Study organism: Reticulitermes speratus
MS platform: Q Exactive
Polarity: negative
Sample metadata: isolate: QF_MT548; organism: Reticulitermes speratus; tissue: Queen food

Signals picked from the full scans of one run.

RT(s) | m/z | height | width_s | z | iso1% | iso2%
1771 | 416.813 | 1.1e4 | 73 | - | - | -
1787 | 511.821 | 9.2e3 | 39 | - | - | -
1788 | 662.754 | 1.1e4 | 50 | - | - | -
1790 | 348.861 | 4.4e4 | 7 | - | - | -
1790 | 366.908 | 3.2e4 | 7 | - | - | -
1790 | 509.802 | 2.6e4 | 7 | - | - | -
1790 | 504.784 | 1.5e4 | 10 | - | - | -
1790 | 349.914 | 8.4e3 | 72 | - | - | -
1792 | 336.861 | 3.7e4 | 10 | - | - | -
1794 | 413.366 | 9.0e3 | 14 | - | - | -
1798 | 615.491 | 3.5e4 | 9 | 1 | 29 | -
1800 | 509.801 | 7.8e4 | 9 | - | - | -
1800 | 366.908 | 6.7e4 | 7 | - | - | -
1800 | 436.818 | 5.0e4 | 7 | - | - | -
1800 | 432.823 | 3.9e4 | 7 | - | - | -
1800 | 416.849 | 3.9e4 | 7 | - | - | -
1800 | 504.783 | 3.9e4 | 7 | - | - | -
1800 | 309.858 | 3.9e4 | 7 | - | - | -
1800 | 232.932 | 3.8e4 | 7 | - | - | -
1800 | 505.805 | 2.1e4 | 13 | - | - | -
1800 | 306.861 | 1.9e4 | 9 | - | - | -
1800 | 229.938 | 1.7e4 | 7 | - | - | -
1800 | 351.870 | 1.4e4 | 18 | - | - | -
1800 | 434.895 | 9.8e3 | 12 | - | - | -
1800 | 506.786 | 9.1e3 | 8 | - | - | -
1800 | 450.869 | 9.0e3 | 25 | - | - | -
1805 | 810.937 | 1.4e4 | 14 | 2 | 55 | -
1805 | 304.917 | 8.3e3 | 14 | - | - | -
1806 | 552.862 | 1.0e4 | 14 | - | - | -
1806 | 664.753 | 9.1e3 | 46 | - | - | -
1807 | 617.773 | 9.2e3 | 12 | - | - | -
1812 | 309.858 | 8.4e4 | 7 | - | - | -
1812 | 505.805 | 7.3e4 | 9 | - | - | -
1812 | 232.932 | 6.9e4 | 7 | - | - | -
1812 | 306.861 | 5.5e4 | 7 | - | - | -
1812 | 266.970 | 5.2e4 | 7 | - | - | -
1812 | 323.999 | 5.2e4 | 11 | - | - | -
1812 | 484.837 | 5.0e4 | 9 | - | - | -
1812 | 221.947 | 4.9e4 | 7 | - | - | -
1812 | 239.950 | 4.7e4 | 11 | - | - | -
